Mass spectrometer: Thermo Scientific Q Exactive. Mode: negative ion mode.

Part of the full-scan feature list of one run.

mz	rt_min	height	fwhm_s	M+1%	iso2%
197.093	2.75	4.9e4	17	-	-
343.285	2.76	7.2e4	6	-	-
268.130	2.77	4.4e4	6	-	-
194.996	2.78	7.9e4	11	-	-
242.103	2.78	6.6e4	3	-	-
100.869	2.78	6.1e4	7	-	-
365.469	2.79	9.7e4	9	-	-
77.934	2.79	7.4e4	7	-	-
119.035	2.79	3.6e4	6	-	-
449.257	2.80	7.1e4	7	-	-
522.082	2.80	6.6e4	3	-	-
763.520	2.80	5.9e4	5	-	-
226.024	2.80	5.6e4	6	-	-
94.083	2.80	5.5e4	7	-	-
169.833	2.81	9.6e4	8	-	-
206.009	2.81	3.5e4	5	-	-
779.490	2.83	9.1e4	4	-	-
134.866	2.83	8.9e4	3	-	-
105.960	2.83	8.7e4	63	-	-
291.077	2.83	5.5e4	7	-	-
472.890	2.83	3.9e4	5	-	-
507.029	2.84	9.5e4	5	-	-
118.918	2.84	9.5e4	16	-	-
744.476	2.85	8.6e4	4	-	-
471.254	2.85	7.8e4	3	-	-
459.202	2.85	6.7e4	5	-	-
300.262	2.85	3.5e4	5	-	-
144.111	2.86	8.9e4	7	-	-
155.071	2.86	8.7e4	2	-	-
469.219	2.86	7.9e4	3	-	-
79.957	2.86	7.5e4	19	-	-
510.223	2.86	6.4e4	4	-	-
186.077	2.86	5.7e4	11	-	-
375.049	2.86	4.5e4	8	-	-
269.212	2.86	3.9e4	7	-	-
372.066	2.86	3.0e4	5	-	-
377.281	2.87	7.1e4	5	-	-
385.178	2.87	6.5e4	6	-	-
347.244	2.87	5.8e4	7	-	-
396.347	2.87	5.4e4	8	-	-
199.134	2.87	5.3e4	7	-	-
361.040	2.87	5.3e4	5	-	-
496.239	2.87	5.0e4	6	-	-
219.102	2.87	3.4e4	2	-	-
447.358	2.87	2.4e4	3	-	-
352.213	2.88	9.0e4	7	-	-
108.021	2.88	7.6e4	10	-	-
293.175	2.88	7.1e4	7	-	-
487.399	2.88	6.4e4	3	-	-
498.273	2.88	6.3e4	5	-	-
528.069	2.88	5.8e4	6	-	-
185.082	2.88	5.0e4	17	-	-
239.129	2.88	3.0e4	3	-	-
163.015	2.89	8.7e4	12	-	-
136.999	2.89	7.2e4	66	-	-
449.042	2.89	5.3e4	6	-	-
317.000	2.89	4.9e4	6	-	-
376.042	2.89	4.7e4	5	-	-
217.011	2.89	4.6e4	7	-	-
331.126	2.89	4.5e4	3	-	-
473.547	2.89	4.3e4	3	-	-
235.181	2.90	8.6e4	8	-	-
363.266	2.90	7.9e4	4	-	-
200.119	2.90	5.5e4	17	-	-
155.082	2.90	4.6e4	4	-	-
96.960	2.90	4.4e4	10	-	-
99.926	2.91	8.9e4	5	-	-
148.040	2.91	7.2e4	11	-	-
361.027	2.91	6.2e4	5	-	-
433.066	2.91	6.2e4	5	-	-
302.005	2.91	6.0e4	6	-	-
169.087	2.91	6.0e4	12	-	-
100.985	2.91	5.1e4	5	-	-
201.113	2.91	4.9e4	6	-	-
121.071	2.91	4.6e4	10	-	-
128.035	2.91	3.2e4	3	-	-
179.035	2.91	1.7e4	6	-	-
96.977	2.92	9.3e4	6	-	-
136.991	2.92	7.2e4	11	-	-
119.025	2.92	6.3e4	15	-	-
116.921	2.92	5.9e4	6	-	-
271.227	2.92	4.6e4	6	-	-
207.004	2.92	3.5e4	11	-	-
469.311	2.92	3.4e4	5	-	-
125.097	2.92	3.1e4	7	-	-
180.981	2.92	1.9e4	3	-	-
467.313	2.93	9.2e4	6	-	-
136.040	2.93	7.8e4	25	-	-
250.144	2.93	6.8e4	4	-	-
235.121	2.93	4.1e4	6	-	-
113.061	2.93	3.5e4	7	-	-
358.993	2.94	8.0e4	7	-	-
211.046	2.94	7.2e4	6	-	-
106.041	2.94	6.7e4	12	-	-
213.015	2.94	6.0e4	9	-	-
198.113	2.94	5.5e4	3	-	-
461.311	2.94	4.5e4	6	-	-
177.092	2.94	4.1e4	6	-	-
134.024	2.94	3.8e4	3	-	-
266.078	2.94	3.6e4	12	-	-
209.934	2.94	3.5e4	20	-	-
126.859	2.94	3.2e4	20	-	-
268.094	2.94	2.5e4	17	-	-
336.898	2.95	9.2e4	13	-	-
377.003	2.95	8.6e4	6	-	-
334.223	2.95	7.1e4	5	-	-
427.031	2.95	6.5e4	7	-	-
161.108	2.95	4.4e4	16	-	-
180.030	2.95	3.7e4	3	-	-
183.102	2.95	2.9e4	16	-	-
514.017	2.95	2.8e4	6	-	-
126.950	2.95	2.8e4	36	-	-
167.071	2.95	2.1e4	3	-	-
494.332	2.96	7.9e4	5	-	-
145.040	2.96	5.0e4	22	-	-
222.922	2.96	3.6e4	5	-	-
683.582	2.96	3.4e4	12	-	-
468.317	2.96	3.2e4	3	-	-
193.910	2.96	2.6e4	11	-	-
187.014	2.96	2.4e4	6	-	-
180.005	2.96	1.8e4	4	-	-
432.341	2.97	4.3e4	7	-	-
157.050	2.97	3.8e4	23	-	-
119.035	2.97	3.7e4	10	-	-
277.015	2.97	3.3e4	4	-	-
226.024	2.97	2.7e4	5	-	-
239.129	2.97	2.5e4	8	-	-
112.988	2.97	2.3e4	82	-	-
131.944	2.97	2.3e4	5	-	-
192.030	2.97	2.1e4	13	-	-
136.016	2.98	7.3e4	8	-	-
181.035	2.98	7.0e4	6	-	-
189.030	2.98	6.4e4	16	-	-
174.056	2.98	5.9e4	5	-	-
439.999	2.98	5.3e4	7	-	-
185.118	2.98	4.7e4	11	-	-
295.202	2.98	4.4e4	4	-	-
100.004	2.98	4.1e4	6	-	-
304.034	2.98	3.9e4	4	-	-
629.526	2.98	3.5e4	13	-	-
112.040	2.98	3.4e4	7	-	-
187.097	2.98	3.1e4	6	-	-
302.059	2.98	2.4e4	3	-	-
512.222	2.98	2.3e4	5	-	-
209.020	2.98	1.9e4	5	-	-
97.029	2.98	1.9e4	6	-	-
215.092	2.98	1.7e4	4	-	-
139.015	2.99	7.2e4	13	-	-
229.009	2.99	2.6e4	61	-	-
182.009	2.99	2.5e4	25	-	-
337.898	2.99	1.8e4	7	-	-
253.144	2.99	1.7e4	3	-	-
130.060	2.99	1.5e4	4	-	-
132.056	3.00	4.2e4	4	-	-
190.014	3.00	3.5e4	12	-	-
272.883	3.00	2.4e4	12	-	-
197.020	3.00	2.0e4	14	-	-
451.253	3.00	1.7e4	5	-	-
101.981	3.00	1.5e4	7	-	-
181.134	3.01	2.1e4	12	-	-
185.045	3.01	2.0e4	12	-	-
331.126	3.01	1.8e4	7	-	-
128.071	3.01	1.7e4	6	-	-
193.108	3.01	1.5e4	5	-	-
179.010	3.01	1.4e4	11	-	-
124.984	3.02	4.2e4	11	-	-
512.289	3.02	3.6e4	9	-	-
116.080	3.02	2.9e4	4	-	-
530.049	3.02	2.6e4	7	-	-
147.028	3.02	2.6e4	31	-	-
317.037	3.02	2.4e4	4	-	-
173.118	3.02	2.0e4	14	-	-
134.036	3.02	1.4e4	4	-	-
219.105	3.03	7.7e4	6	-	-
435.296	3.03	2.6e4	3	-	-
208.025	3.03	1.5e4	45	-	-
320.047	3.03	1.5e4	5	-	-
99.045	3.04	3.7e4	15	-	-
404.015	3.04	2.3e4	2	-	-
82.030	3.04	2.2e4	38	-	-
401.040	3.04	2.1e4	3	-	-
325.166	3.04	2.0e4	6	-	-
311.150	3.04	1.8e4	4	-	-
199.097	3.04	1.7e4	13	-	-
206.009	3.04	1.5e4	8	-	-
187.037	3.05	4.2e4	6	-	-
239.105	3.05	2.7e4	4	-	-
87.003	3.05	1.6e4	8	-	-
300.156	3.05	1.4e4	4	-	-
456.030	3.06	4.4e4	7	-	-
142.051	3.07	2.4e4	27	-	-
207.016	3.07	1.3e4	4	-	-
194.996	3.07	1.3e4	3	-	-
330.919	3.08	5.3e4	4	23	44
312.908	3.08	4.6e4	5	-	-
135.894	3.08	3.5e4	4	-	-
183.037	3.08	2.1e4	7	-	-
133.077	3.08	2.0e4	13	-	-
357.937	3.08	1.8e4	6	-	-
314.905	3.08	1.8e4	4	-	-
